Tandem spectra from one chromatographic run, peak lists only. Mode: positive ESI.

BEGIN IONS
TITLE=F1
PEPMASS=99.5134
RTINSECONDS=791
97.011 100
88.005 61
98.008 44
89.003 14
83.998 8
78.999 7
87.969 3
97.122 2
79.996 2
91.014 2
88.045 1
96.969 1
97.954 1
93.002 1
END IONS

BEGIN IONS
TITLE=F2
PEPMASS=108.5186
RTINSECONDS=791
98.013 100
97.010 87
88.007 27
95.957 5
END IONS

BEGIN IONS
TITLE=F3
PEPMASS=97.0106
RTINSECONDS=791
97.010 100
88.006 64
89.003 11
83.996 8
79.002 8
END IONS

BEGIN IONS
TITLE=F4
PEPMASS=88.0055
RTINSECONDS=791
77.501 100
83.998 51
82.502 38
80.941 14
END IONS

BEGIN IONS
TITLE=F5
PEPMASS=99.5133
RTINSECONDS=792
97.010 100
88.005 56
98.008 35
89.003 23
79.000 22
93.003 4
84.003 4
84.996 4
80.000 3
94.941 2
76.933 1
END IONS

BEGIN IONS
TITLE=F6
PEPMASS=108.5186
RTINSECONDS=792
98.014 100
88.004 59
97.011 40
106.016 29
78.999 20
78.004 10
94.013 9
100.018 9
82.942 7
93.003 7
92.943 6
89.012 5
97.067 5
98.077 3
END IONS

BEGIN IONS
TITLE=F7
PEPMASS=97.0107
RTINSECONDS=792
97.010 100
88.004 52
78.999 16
85.007 7
94.014 6
93.003 6
80.942 4
END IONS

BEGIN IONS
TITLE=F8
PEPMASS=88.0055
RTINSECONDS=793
88.005 100
85.009 98
76.933 44
83.999 31
77.999 28
77.002 10
END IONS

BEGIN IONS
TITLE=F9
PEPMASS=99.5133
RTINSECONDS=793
97.011 100
88.005 74
98.008 52
79.001 17
89.004 16
79.998 7
83.997 7
76.937 4
89.118 2
97.975 2
93.999 2
85.100 2
90.005 2
92.950 1
END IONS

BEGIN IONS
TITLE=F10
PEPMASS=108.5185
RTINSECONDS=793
98.016 100
97.010 30
88.006 26
106.015 22
87.008 13
88.943 11
89.005 10
83.997 9
91.943 8
98.951 6
87.065 3
END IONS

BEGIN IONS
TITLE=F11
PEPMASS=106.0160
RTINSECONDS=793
98.007 100
79.997 33
96.940 15
104.048 13
END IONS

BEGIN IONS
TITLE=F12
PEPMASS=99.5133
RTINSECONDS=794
97.010 100
88.005 53
98.008 52
89.003 18
79.000 18
79.999 4
83.998 3
84.997 2
91.013 2
76.935 2
90.002 2
94.999 1
94.013 1
92.071 1
92.007 1
END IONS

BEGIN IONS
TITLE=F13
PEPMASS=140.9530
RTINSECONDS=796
140.953 100
118.967 12
116.974 10
128.952 7
126.972 6
127.972 5
96.972 4
114.953 4
117.961 4
139.009 4
118.945 3
99.936 3
121.972 3
133.976 3
135.964 2
125.972 2
114.984 2
108.962 2
END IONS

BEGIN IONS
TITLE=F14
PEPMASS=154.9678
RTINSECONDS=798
131.952 100
113.941 64
141.961 42
83.931 38
149.963 35
140.947 33
128.933 32
109.959 28
85.945 25
146.974 25
125.966 22
111.937 22
133.975 21
118.943 20
140.974 19
152.984 16
126.964 16
139.966 16
END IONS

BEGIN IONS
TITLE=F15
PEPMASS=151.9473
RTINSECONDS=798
107.960 100
142.967 74
125.966 26
151.945 26
109.962 25
134.954 25
100.955 24
83.931 23
123.084 22
150.125 22
113.968 21
106.063 18
143.974 18
121.970 16
141.961 15
111.943 15
116.971 13
124.964 13
END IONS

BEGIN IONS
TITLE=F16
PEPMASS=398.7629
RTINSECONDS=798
337.206 100
319.197 33
86.100 25
387.015 18
356.994 18
380.313 16
282.888 14
254.074 14
338.205 13
389.338 13
383.169 12
151.014 12
271.143 12
379.312 11
205.893 11
376.991 10
115.963 10
172.969 10
END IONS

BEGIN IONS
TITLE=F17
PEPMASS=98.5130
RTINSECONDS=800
97.010 100
87.006 89
88.006 82
96.011 61
78.001 25
79.000 15
95.011 7
86.006 7
93.005 6
80.991 5
89.002 4
82.069 4
83.996 2
END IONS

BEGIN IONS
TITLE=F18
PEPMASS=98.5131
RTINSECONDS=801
87.005 100
96.011 43
97.010 37
88.006 35
78.997 8
92.000 6
95.012 6
90.949 6
78.000 5
87.077 5
83.000 3
96.050 2
END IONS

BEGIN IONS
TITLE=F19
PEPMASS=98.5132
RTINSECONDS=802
97.011 100
96.010 84
87.005 66
77.999 28
88.004 17
86.008 13
82.996 9
95.026 5
88.025 5
79.019 4
87.084 3
END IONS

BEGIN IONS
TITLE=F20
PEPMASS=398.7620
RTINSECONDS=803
337.205 100
319.203 12
355.218 12
338.214 12
86.099 9
133.971 9
313.210 8
331.219 8
152.979 8
359.991 7
256.872 7
115.960 7
371.305 6
205.886 6
309.982 6
125.002 5
155.011 5
343.833 5
END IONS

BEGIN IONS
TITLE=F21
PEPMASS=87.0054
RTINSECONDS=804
87.006 100
84.016 55
77.001 41
75.011 23
END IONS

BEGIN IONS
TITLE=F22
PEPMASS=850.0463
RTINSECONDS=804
808.003 100
808.995 18
850.044 16
248.918 11
523.948 10
682.707 8
339.938 7
230.244 7
673.256 7
560.877 6
426.302 6
773.177 6
563.963 6
727.086 6
299.935 6
475.581 6
498.058 6
180.881 6
END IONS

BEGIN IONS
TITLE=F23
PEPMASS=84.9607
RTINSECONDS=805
84.961 100
83.997 10
END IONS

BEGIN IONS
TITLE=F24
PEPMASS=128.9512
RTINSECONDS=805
128.952 100
118.965 34
88.964 22
88.909 21
100.038 18
84.049 16
86.960 16
105.034 12
106.028 11
111.089 11
93.020 10
100.959 10
83.930 9
116.945 9
97.024 9
116.962 9
79.940 8
126.964 8
END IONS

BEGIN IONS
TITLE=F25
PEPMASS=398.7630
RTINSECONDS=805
337.204 100
319.195 29
377.007 16
246.928 16
338.214 12
398.768 11
355.216 11
320.204 10
228.905 9
232.930 9
273.312 9
316.008 9
229.106 8
359.208 8
322.995 8
338.904 8
256.811 8
362.802 7
END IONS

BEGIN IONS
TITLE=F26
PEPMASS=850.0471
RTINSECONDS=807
807.997 100
850.042 27
808.993 19
810.054 7
228.906 6
247.937 6
773.719 6
611.579 6
227.929 6
193.040 6
675.961 6
184.071 6
594.043 6
772.486 6
411.942 5
509.212 5
96.954 5
391.930 5
END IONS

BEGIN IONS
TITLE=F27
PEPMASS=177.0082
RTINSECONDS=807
131.002 100
177.008 79
149.013 47
167.021 31
84.962 29
135.927 28
153.975 28
128.952 24
162.972 19
153.937 18
98.978 15
144.035 11
148.090 11
172.017 10
90.948 9
94.902 9
171.947 9
171.989 9
END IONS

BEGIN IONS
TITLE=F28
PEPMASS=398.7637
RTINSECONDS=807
337.204 100
338.212 58
319.196 56
355.212 24
283.245 21
202.898 20
321.815 19
313.204 17
275.830 17
286.935 16
332.951 16
398.768 16
182.936 15
115.961 15
210.952 15
377.008 14
193.946 14
303.890 14
END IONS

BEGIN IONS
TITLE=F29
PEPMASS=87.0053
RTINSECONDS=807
87.005 100
82.980 21
84.017 20
75.010 14
80.012 12
85.007 10
78.002 7
84.100 4
END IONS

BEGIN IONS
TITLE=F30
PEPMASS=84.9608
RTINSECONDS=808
84.961 100
84.684 7
84.017 7
END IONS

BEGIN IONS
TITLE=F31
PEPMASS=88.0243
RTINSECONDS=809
86.007 100
78.000 96
88.024 40
77.004 23
82.997 17
79.021 12
79.000 11
85.010 11
84.015 10
77.974 9
83.994 8
END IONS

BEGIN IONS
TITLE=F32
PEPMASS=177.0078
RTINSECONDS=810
131.002 100
149.014 90
167.023 41
177.008 39
84.960 30
135.926 21
82.981 12
128.950 12
162.974 12
148.085 12
153.963 11
106.027 8
134.942 8
169.996 8
86.974 8
135.962 8
113.037 7
127.966 7
END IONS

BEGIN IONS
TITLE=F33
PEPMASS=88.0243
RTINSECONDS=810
86.009 100
78.000 68
77.003 8
84.002 6
79.944 5
78.061 2
END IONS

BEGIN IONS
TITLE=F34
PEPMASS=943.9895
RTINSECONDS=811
214.921 100
922.007 53
670.450 41
656.463 41
691.286 40
482.658 39
752.515 37
772.539 37
882.226 37
331.178 34
703.950 34
807.019 33
330.042 33
920.545 33
298.162 31
332.009 31
832.086 31
175.028 30
END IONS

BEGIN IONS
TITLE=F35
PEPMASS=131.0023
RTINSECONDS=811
121.966 100
90.904 32
109.020 14
88.956 13
97.020 13
103.956 12
131.000 11
110.047 8
95.003 8
113.966 8
112.987 7
96.011 7
98.864 7
106.015 6
98.026 6
105.004 6
84.014 6
88.006 6
END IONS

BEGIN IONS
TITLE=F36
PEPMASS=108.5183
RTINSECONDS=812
87.005 100
96.010 43
78.000 23
95.013 9
86.008 9
99.949 7
82.997 6
93.021 4
98.016 4
105.017 4
77.004 3
97.001 3
97.033 3
100.941 2
86.938 2
81.937 2
87.074 2
94.020 2
END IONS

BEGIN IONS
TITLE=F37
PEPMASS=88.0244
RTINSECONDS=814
86.006 100
77.002 57
78.000 52
82.997 47
84.939 14
85.006 12
81.998 11
END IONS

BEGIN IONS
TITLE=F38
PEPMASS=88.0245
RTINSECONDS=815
86.008 100
77.004 31
78.000 31
84.020 26
82.999 24
85.010 22
79.942 12
END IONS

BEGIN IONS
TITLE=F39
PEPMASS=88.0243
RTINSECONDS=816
86.008 100
82.997 18
78.000 18
84.004 10
85.006 7
77.004 7
79.943 6
END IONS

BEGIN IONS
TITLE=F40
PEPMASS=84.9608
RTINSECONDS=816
84.961 100
84.020 11
84.082 7
END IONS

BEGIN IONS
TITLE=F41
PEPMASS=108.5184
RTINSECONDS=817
87.005 100
96.010 65
86.007 24
78.000 20
95.014 16
105.017 14
82.998 7
106.037 5
98.017 4
90.948 4
97.032 4
104.017 3
96.999 3
99.947 3
81.940 3
84.017 3
93.021 3
88.007 2
END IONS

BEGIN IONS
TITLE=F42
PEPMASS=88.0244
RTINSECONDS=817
86.008 100
78.000 54
82.998 41
82.000 20
END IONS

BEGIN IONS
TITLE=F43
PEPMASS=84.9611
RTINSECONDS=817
84.961 100
81.517 9
END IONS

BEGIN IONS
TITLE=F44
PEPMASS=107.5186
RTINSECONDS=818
93.022 100
86.008 28
84.016 27
75.010 19
102.025 15
87.004 14
94.021 10
77.001 9
96.023 9
78.001 8
97.001 8
88.932 7
86.100 6
88.953 6
97.029 6
89.964 5
82.980 5
84.961 4
END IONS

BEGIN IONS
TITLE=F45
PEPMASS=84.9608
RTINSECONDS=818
84.962 100
75.010 12
END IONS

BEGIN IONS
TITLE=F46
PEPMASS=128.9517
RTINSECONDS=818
128.952 100
88.969 13
88.954 11
105.031 8
119.013 7
87.955 7
109.049 6
86.956 5
115.965 5
84.962 5
124.974 4
117.962 4
120.021 4
112.114 4
118.941 4
110.976 3
125.961 3
78.998 3
END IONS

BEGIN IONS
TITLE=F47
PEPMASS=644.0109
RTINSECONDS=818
644.009 100
583.690 43
237.170 30
565.770 30
441.152 25
213.048 24
482.924 24
495.375 24
557.713 23
124.078 23
567.115 23
567.517 23
493.101 22
570.038 22
124.997 21
452.356 21
572.008 21
230.858 20
END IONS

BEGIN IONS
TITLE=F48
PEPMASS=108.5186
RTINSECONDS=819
87.005 100
96.011 49
86.009 21
93.022 13
78.001 13
99.948 8
82.997 7
98.017 7
90.948 5
95.012 5
105.016 5
84.019 4
99.029 4
75.011 3
90.989 3
88.005 2
98.986 2
104.012 2
END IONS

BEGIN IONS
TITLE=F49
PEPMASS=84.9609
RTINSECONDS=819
84.961 100
83.014 12
END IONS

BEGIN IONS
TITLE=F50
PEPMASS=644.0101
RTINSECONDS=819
644.016 100
345.698 13
519.439 12
275.054 12
625.053 11
419.216 11
188.919 11
465.243 11
532.294 11
590.479 11
576.715 10
533.289 10
434.869 10
346.688 10
555.221 10
259.932 9
567.031 9
396.783 9
END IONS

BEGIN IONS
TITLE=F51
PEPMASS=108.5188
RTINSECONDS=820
87.005 100
96.010 47
78.000 22
86.009 16
95.014 11
90.948 7
98.017 4
95.033 3
76.002 3
105.016 3
107.019 3
99.948 3
82.998 3
98.952 2
97.008 2
88.022 2
100.943 2
104.036 2
END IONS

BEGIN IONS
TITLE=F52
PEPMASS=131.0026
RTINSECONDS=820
121.967 100
103.956 32
88.956 30
113.963 25
90.904 17
119.020 16
85.947 16
128.025 15
98.975 15
117.933 15
112.959 14
78.999 13
131.006 11
77.999 10
97.010 9
106.019 9
84.961 8
88.006 8
END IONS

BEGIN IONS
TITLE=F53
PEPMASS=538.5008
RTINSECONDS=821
507.502 100
498.491 96
516.514 27
442.485 25
489.513 24
509.998 20
456.271 19
453.780 18
402.781 18
114.971 16
243.881 16
190.958 16
409.434 16
250.931 15
489.305 15
508.010 15
245.185 14
365.895 14
END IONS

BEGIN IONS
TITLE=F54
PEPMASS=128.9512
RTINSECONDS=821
128.952 100
88.971 6
88.954 6
118.963 5
96.959 5
124.010 4
105.033 4
89.940 4
119.029 4
111.043 3
89.007 3
97.003 3
120.966 3
127.013 3
84.047 3
88.932 2
100.995 2
END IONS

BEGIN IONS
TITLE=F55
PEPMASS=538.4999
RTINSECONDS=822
498.491 100
507.500 85
498.982 24
319.942 18
127.892 18
237.922 17
248.927 17
264.994 17
308.807 17
402.717 17
128.966 17
242.945 17
375.443 17
386.924 17
454.927 17
468.752 16
498.764 16
344.832 16
END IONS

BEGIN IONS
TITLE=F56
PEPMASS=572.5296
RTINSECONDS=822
526.508 100
527.006 50
565.954 18
490.934 15
527.514 15
509.802 13
325.822 13
448.755 12
498.746 12
149.012 12
408.299 12
547.014 12
441.390 11
515.280 11
527.989 11
98.973 11
536.993 11
484.188 10
END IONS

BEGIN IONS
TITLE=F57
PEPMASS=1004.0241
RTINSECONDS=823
943.990 100
944.996 22
856.543 11
83.023 9
654.791 9
596.077 9
612.562 9
849.050 8
246.914 8
713.180 8
379.051 8
541.191 8
221.049 7
827.597 7
816.144 7
841.833 7
658.234 7
724.708 7
END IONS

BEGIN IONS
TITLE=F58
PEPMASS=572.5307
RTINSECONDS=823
526.505 100
528.504 11
462.146 10
537.506 9
529.001 9
527.004 9
187.997 8
497.469 8
95.051 8
342.982 8
452.130 8
232.926 7
526.825 7
523.643 7
478.790 7
487.766 7
347.313 7
466.907 7
END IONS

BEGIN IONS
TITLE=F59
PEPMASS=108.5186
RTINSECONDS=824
87.005 100
96.010 57
86.009 29
78.000 27
95.014 17
97.013 8
98.016 7
82.981 7
82.998 7
77.002 4
89.940 4
99.014 3
105.014 3
77.021 3
104.983 2
85.017 2
87.103 1
88.017 1
END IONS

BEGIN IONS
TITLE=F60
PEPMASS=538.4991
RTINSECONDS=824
507.497 100
498.490 96
507.993 26
454.787 25
467.804 21
469.512 21
477.738 20
428.385 18
516.518 18
229.919 17
453.015 17
457.929 17
264.853 16
128.987 16
283.908 16
456.252 16
463.423 16
181.860 15
END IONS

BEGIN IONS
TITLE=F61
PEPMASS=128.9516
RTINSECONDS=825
128.951 100
88.971 7
84.017 7
111.048 5
103.996 4
102.016 4
125.959 4
103.948 4
98.952 4
120.026 4
88.955 3
93.022 3
118.971 3
118.945 3
105.029 3
85.007 3
119.963 3
90.952 3
END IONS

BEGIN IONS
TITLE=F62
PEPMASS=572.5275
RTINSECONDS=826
526.505 100
527.018 32
568.992 18
274.819 17
405.981 16
502.250 15
375.017 14
491.820 14
470.838 13
504.380 13
512.248 13
272.817 12
542.998 12
416.885 12
373.904 12
464.816 12
367.118 11
463.307 11
END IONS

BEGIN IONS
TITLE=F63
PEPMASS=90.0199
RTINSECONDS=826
87.005 100
78.000 12
82.997 4
79.019 3
88.023 3
88.004 3
87.080 2
81.938 2
END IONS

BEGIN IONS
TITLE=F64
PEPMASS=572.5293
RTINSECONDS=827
526.503 100
527.005 25
131.003 19
446.932 11
535.508 11
446.268 9
478.796 9
410.665 9
484.841 9
482.351 8
245.850 8
310.727 8
549.159 8
481.273 7
246.955 7
340.281 7
403.058 7
506.818 7
END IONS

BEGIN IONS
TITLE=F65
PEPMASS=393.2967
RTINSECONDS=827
393.294 100
150.024 10
281.938 10
332.190 10
316.981 9
179.982 9
274.215 9
349.012 9
183.875 8
297.357 8
346.365 8
133.085 8
149.020 8
212.844 8
242.926 8
139.006 8
239.904 8
265.099 8
END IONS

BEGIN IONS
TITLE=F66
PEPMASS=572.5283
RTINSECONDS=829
526.508 100
527.008 24
535.499 20
536.996 19
131.003 18
543.509 18
528.503 17
499.137 17
211.087 16
490.537 15
513.831 15
468.824 14
278.905 13
382.802 13
411.733 13
347.745 12
529.985 12
351.732 12
END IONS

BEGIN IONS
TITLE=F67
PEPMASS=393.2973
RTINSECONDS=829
250.941 100
319.377 92
391.327 88
253.888 87
353.960 78
157.933 77
155.893 73
230.914 73
288.929 73
316.867 73
344.875 72
146.965 68
112.991 67
148.060 67
324.982 65
328.883 65
223.872 63
347.191 63
END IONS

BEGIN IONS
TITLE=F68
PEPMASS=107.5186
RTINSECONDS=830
93.021 100
75.012 30
87.003 19
95.015 19
84.015 18
96.011 16
94.012 13
88.983 10
97.978 8
98.948 8
86.007 7
88.955 6
100.989 3
END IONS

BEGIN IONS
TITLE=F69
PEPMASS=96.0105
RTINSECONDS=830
87.004 100
96.010 49
93.019 28
77.999 17
83.972 15
79.029 13
89.938 11
82.984 8
75.010 4
END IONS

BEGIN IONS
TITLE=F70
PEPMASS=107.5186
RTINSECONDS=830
93.021 100
87.005 68
75.012 53
84.016 44
92.002 22
95.012 18
86.026 17
102.023 16
94.020 15
77.004 14
79.020 14
96.010 14
END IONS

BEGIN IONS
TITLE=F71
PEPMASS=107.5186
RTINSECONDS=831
93.021 100
84.017 28
86.007 10
95.012 9
99.012 9
87.006 9
102.027 8
75.011 8
96.010 8
82.987 7
81.938 6
84.961 4
98.010 3
END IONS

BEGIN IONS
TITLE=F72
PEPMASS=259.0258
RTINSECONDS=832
131.003 100
223.048 83
166.979 78
167.025 39
149.013 34
253.885 30
184.993 24
231.896 22
174.902 22
199.147 19
145.071 19
128.960 15
188.012 15
218.998 14
252.917 14
112.992 14
189.865 13
155.973 12
END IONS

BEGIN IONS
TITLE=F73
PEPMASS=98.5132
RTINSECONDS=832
87.006 100
96.011 85
78.000 18
97.012 13
88.004 8
95.014 5
91.025 5
86.007 4
82.001 4
89.937 2
96.091 2
78.999 1
END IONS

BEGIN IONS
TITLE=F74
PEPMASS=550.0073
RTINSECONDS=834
526.992 100
115.961 35
527.490 27
133.973 18
527.996 11
526.509 9
537.502 8
529.502 7
458.925 5
519.444 5
384.366 5
548.055 5
539.520 5
286.882 5
479.251 5
222.860 4
245.943 4
518.999 4
END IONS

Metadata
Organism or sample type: Mus musculus
Mass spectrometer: maXis 4G
Study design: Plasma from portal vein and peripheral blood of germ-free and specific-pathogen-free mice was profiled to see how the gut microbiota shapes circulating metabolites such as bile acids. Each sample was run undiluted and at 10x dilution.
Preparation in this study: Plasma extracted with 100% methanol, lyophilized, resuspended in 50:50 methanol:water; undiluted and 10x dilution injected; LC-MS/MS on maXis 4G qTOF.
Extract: methanol
Material: portal vein blood plasma
Setting: germ-free
Dose: 10x dilution
Data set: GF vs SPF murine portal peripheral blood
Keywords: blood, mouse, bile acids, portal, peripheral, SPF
